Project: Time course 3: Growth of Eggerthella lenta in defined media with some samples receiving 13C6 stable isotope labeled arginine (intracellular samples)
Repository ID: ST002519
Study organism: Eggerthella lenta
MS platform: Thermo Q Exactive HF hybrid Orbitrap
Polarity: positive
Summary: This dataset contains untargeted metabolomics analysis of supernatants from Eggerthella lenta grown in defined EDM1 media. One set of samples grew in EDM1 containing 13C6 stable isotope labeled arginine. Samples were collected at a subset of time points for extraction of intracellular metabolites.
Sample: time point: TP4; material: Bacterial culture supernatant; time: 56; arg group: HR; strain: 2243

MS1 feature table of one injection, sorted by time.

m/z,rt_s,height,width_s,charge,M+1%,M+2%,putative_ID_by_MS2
72.0809,325,7.9e5,24,-,-,-,
158.0272,326,6.4e6,19,-,-,-,
141.9588,328,1.4e7,6,-,-,-,
228.1055,330,3.5e6,6,1,10,5,C11H18NO2S+
116.0707,332,1.0e6,27,-,-,-,C5H9NO2 [M+H]+
75.0999,333,8.3e5,4,-,-,-,
146.1177,336,8.3e5,3,1,9,-,
88.0758,338,1.1e6,4,1,4,-,C4H10NO+
97.9689,341,2.2e6,8,-,-,-,
185.1651,341,1.7e6,4,1,9,-,C10H21N2O+
158.0271,345,6.2e6,13,-,-,-,
134.1177,347,1.4e6,5,1,8,-,
97.9689,348,1.4e6,3,-,-,-,
162.1126,349,1.9e6,6,1,7,-,C7H16NO3+
141.9587,352,7.6e6,5,-,-,-,
87.0918,352,2.9e6,59,1,5,-,C4H11N2+
116.0707,352,8.8e5,10,-,-,-,C5H9NO2 [M+H]+
72.0809,352,7.8e5,7,-,-,-,
141.9588,356,6.8e6,6,-,-,-,
97.9689,356,1.4e6,9,-,-,-,
118.0653,360,4.1e6,7,-,-,-,
141.9588,365,5.3e6,8,-,-,-,
118.0653,366,3.9e6,7,1,1,-,
87.0918,366,3.4e6,21,-,-,-,C4H11N2+
141.9588,369,4.3e6,3,-,-,-,
120.1020,370,1.7e6,3,1,5,-,
243.1833,370,1.4e6,3,2,28,-,
120.0954,370,1.3e6,3,-,-,-,
60.0558,370,1.2e6,2,-,-,-,
221.1701,371,7.7e5,4,2,28,-,
61.0592,372,2.9e6,2,-,-,-,
60.0559,373,8.7e6,3,-,-,-,
141.9588,374,3.8e6,5,-,-,-,
132.1021,374,2.9e6,22,-,-,-,C6H14NO2+
116.0707,374,9.1e5,8,-,-,-,C5H9NO2 [M+H]+
287.2181,376,1.1e6,3,-,-,-,
76.0758,377,1.1e6,4,1,3,-,
141.9588,378,3.2e6,15,-,-,-,
87.0918,381,3.8e6,10,-,-,-,C4H11N2+
118.0653,381,4.1e6,37,-,-,-,
158.0271,383,6.7e6,7,-,-,-,
164.1283,385,8.9e6,3,1,7,-,C7H18NO3+
72.0809,386,7.7e5,10,-,-,-,
158.0272,388,6.0e6,12,-,-,-,
116.0708,388,9.3e5,17,-,-,-,
150.1127,391,1.8e6,4,1,6,-,
87.0919,393,4.3e6,4,-,-,-,C4H11N2+
116.0708,395,9.6e5,4,-,-,-,
116.0707,399,8.6e5,4,-,-,-,
72.0809,399,7.3e5,18,-,-,-,
214.0802,400,1.2e6,43,-,-,-,
87.0918,401,4.2e6,46,-,-,-,C4H11N2+
214.1017,402,9.0e5,57,-,-,-,
75.0999,404,1.2e6,14,-,-,-,
158.0272,407,6.0e6,10,-,-,-,
188.0708,407,3.2e6,3,1,12,-,
116.0707,407,1.1e6,10,-,-,-,
103.0543,408,7.7e5,2,1,8,-,
166.0864,409,4.1e7,4,1,13,-,Phenylalanine; C9H11NO2 [M+H]+
120.0809,409,1.3e7,3,1,8,-,
241.9983,409,1.8e6,3,1,12,14,
122.9246,411,9.5e6,5,1,1,14,
206.8861,411,1.5e6,5,1,2,19,
252.0458,412,5.9e6,6,1,10,9,
290.8475,412,1.3e6,9,1,4,30,
100.0758,413,1.5e6,4,-,-,-,
208.0140,416,1.0e6,4,1,10,13,
132.1020,417,1.3e8,4,1,9,-,
106.0864,417,3.2e6,2,1,5,-,
116.0707,417,9.7e5,9,-,-,-,
75.0999,417,7.7e5,3,-,-,-,
158.0272,420,4.9e6,2,-,-,-,
116.0707,421,1.3e6,3,-,-,-,
75.0999,421,1.1e6,4,1,2,-,
72.0809,421,7.7e5,13,-,-,-,
100.0758,423,1.6e6,10,-,-,-,
158.0272,426,5.1e6,12,-,-,-,
118.0653,426,3.1e6,15,-,-,-,
132.1021,428,3.9e7,4,1,11,-,C6H14NO2+
118.0864,428,5.7e6,5,1,5,6,
120.1035,429,1.1e7,3,-,-,-,
118.0654,429,3.0e6,6,-,-,-,
115.0869,429,1.9e6,6,1,5,-,C5H11N2O+
115.0868,430,1.5e6,7,1,6,-,C5H11N2O+
72.0809,431,7.5e5,7,-,-,-,
150.0585,441,1.1e7,3,1,7,4,Methionine; C5H11NO2S [M+H]+
133.0320,441,2.2e6,3,1,6,4,C5H9O2S+
115.0867,441,7.9e5,11,-,-,-,C5H11N2O+
162.1141,443,1.7e7,3,1,2,-,
116.0708,443,9.2e5,6,-,-,-,
161.1108,443,7.3e5,3,-,-,-,
115.0867,447,8.3e5,6,-,-,-,C5H11N2O+
100.0759,450,1.0e6,3,-,-,-,
100.0759,453,1.0e6,3,-,-,-,
116.0709,458,4.0e7,4,-,-,-,C5H10NO2+
72.0810,459,1.6e6,6,-,-,-,
120.0842,460,3.1e6,3,-,-,-,
100.0758,460,1.4e6,4,-,-,-,
226.9518,460,3.0e6,5,1,3,-,
74.0787,460,2.6e6,3,-,-,-,
90.9768,460,1.9e6,5,-,-,-,
236.0719,460,1.4e6,5,1,8,-,
158.9644,460,7.5e5,5,-,-,-,
162.0504,461,1.4e6,5,1,7,6,
160.0348,462,3.1e6,5,1,6,-,
72.0809,462,5.9e6,4,1,5,53,
165.0516,462,2.0e6,6,-,-,-,
87.0919,462,1.7e6,3,-,-,-,C4H11N2+
119.0898,462,1.4e6,6,1,3,98,
116.0707,463,1.3e8,6,1,0,-,
121.0875,463,9.6e7,6,1,0,-,
118.0864,463,2.1e7,7,1,0,20,
117.0741,463,7.5e6,7,1,3,2,
70.0653,463,4.9e6,4,1,4,1,
214.0993,463,1.2e6,37,-,-,-,
158.0927,463,9.5e5,7,1,6,-,
70.0653,463,4.7e6,3,1,4,1,
115.0868,463,9.5e5,23,-,-,-,C5H11N2O+
72.0809,464,5.6e6,3,1,5,56,
72.0809,466,2.8e6,6,-,-,-,
158.0272,469,6.1e6,21,-,-,-,
118.0865,473,2.9e6,3,-,-,-,
100.0759,473,1.8e6,4,-,-,-,
214.0850,477,2.3e6,15,-,-,-,
152.0708,481,1.5e6,8,1,9,-,C8H10NO2+
158.0271,487,6.6e6,12,-,-,-,
87.0919,487,1.5e6,4,-,-,-,
214.0803,487,1.5e6,13,-,-,-,
74.0601,491,8.0e5,2,-,-,-,
189.1236,491,2.5e6,2,1,9,-,
120.0656,492,4.5e7,4,1,5,1,C4H10NO3+
74.0602,492,4.6e6,3,1,4,-,
142.0477,492,1.8e6,4,1,6,-,
121.0875,492,9.2e5,6,-,-,-,
102.0551,492,6.6e6,4,1,4,-,
157.1702,498,7.1e6,4,1,9,-,
158.0271,499,6.6e6,16,-,-,-,
120.1035,500,1.1e6,4,-,-,-,
180.1247,500,2.6e7,4,1,2,1,
175.1080,500,1.5e6,3,1,9,-,
162.1141,500,1.3e6,4,-,-,-,
179.1214,500,1.1e6,4,-,-,-,
116.0709,500,1.0e6,4,-,-,-,
319.1139,505,7.4e5,3,-,-,-,
214.1000,506,1.1e6,34,1,11,-,
214.1017,506,9.4e5,59,1,12,-,
158.0271,509,6.0e6,3,-,-,-,
214.0850,509,1.9e6,6,-,-,-,
158.0271,510,6.8e6,8,-,-,-,
77.0389,510,7.5e5,13,1,7,-,
225.1485,512,2.6e6,3,-,-,-,
147.0766,515,3.8e6,6,-,-,-,C5H11N2O3+
130.0501,515,1.9e6,6,-,-,-,
148.0800,515,1.6e6,6,-,-,-,
222.1716,515,1.1e6,3,1,3,-,
106.0500,516,1.5e7,3,1,3,1,C3H8NO3+
60.0446,516,1.6e6,4,1,3,-,
116.0708,516,1.5e6,7,-,-,-,C5H10NO2+
88.0394,516,1.0e6,3,1,4,-,
175.1192,516,7.8e5,5,1,6,-,Arginine; C6H14N4O2 [M+H]+
128.0320,516,9.8e5,3,-,-,-,
115.0867,516,7.8e5,36,-,-,-,C5H11N2O+
84.0445,521,2.4e6,2,-,-,-,C4H6NO+
116.0707,521,1.4e6,7,-,-,-,C5H10NO2+
100.0758,522,2.1e6,10,-,-,-,
170.0426,522,1.5e6,3,-,-,-,
148.0606,523,5.5e7,3,-,-,-,glutamic acid; C5H9NO4 [M+H]+
149.0640,523,2.4e7,3,1,5,1,
130.0501,523,9.5e6,3,-,-,-,
131.0534,523,4.1e6,3,-,-,-,
102.0551,523,2.6e6,2,1,6,-,
242.1768,524,1.7e6,4,1,9,-,
74.0786,525,1.4e6,2,-,-,-,
117.0845,525,4.6e6,4,-,-,-,
120.1035,525,3.2e6,2,-,-,-,
116.0708,526,1.4e6,7,-,-,-,C5H10NO2+
165.0904,526,8.9e5,3,-,-,-,
182.1231,526,2.2e8,4,1,0,1,
181.1199,526,2.0e8,4,-,-,-,
164.0934,526,6.8e7,4,-,-,-,
176.1032,526,1.4e7,4,-,-,-,Citrulline; C6H13N3O3 [M+H]+
177.1066,526,1.2e7,4,1,5,3,
362.2361,526,1.0e7,4,-,-,-,
180.1168,526,8.5e6,4,-,-,-,
363.2394,526,5.6e6,4,-,-,-,
361.2326,526,5.1e6,4,-,-,-,
159.0767,526,4.8e6,4,-,-,-,
117.0846,526,4.7e6,3,-,-,-,
118.0880,526,4.6e6,3,-,-,-,
160.0800,526,4.1e6,4,1,6,2,
163.0901,526,2.9e6,3,-,-,-,
121.0875,526,2.9e6,4,-,-,-,
74.0786,526,2.3e6,3,-,-,-,
183.1202,526,2.2e6,3,-,-,-,
138.1141,526,1.4e6,4,-,-,-,
357.2192,526,1.3e6,4,-,-,-,
183.1242,526,1.0e6,3,-,-,-,
214.1017,529,1.2e6,31,1,10,-,
384.2180,530,1.5e6,5,-,-,-,
385.2214,530,8.5e5,5,-,-,-,
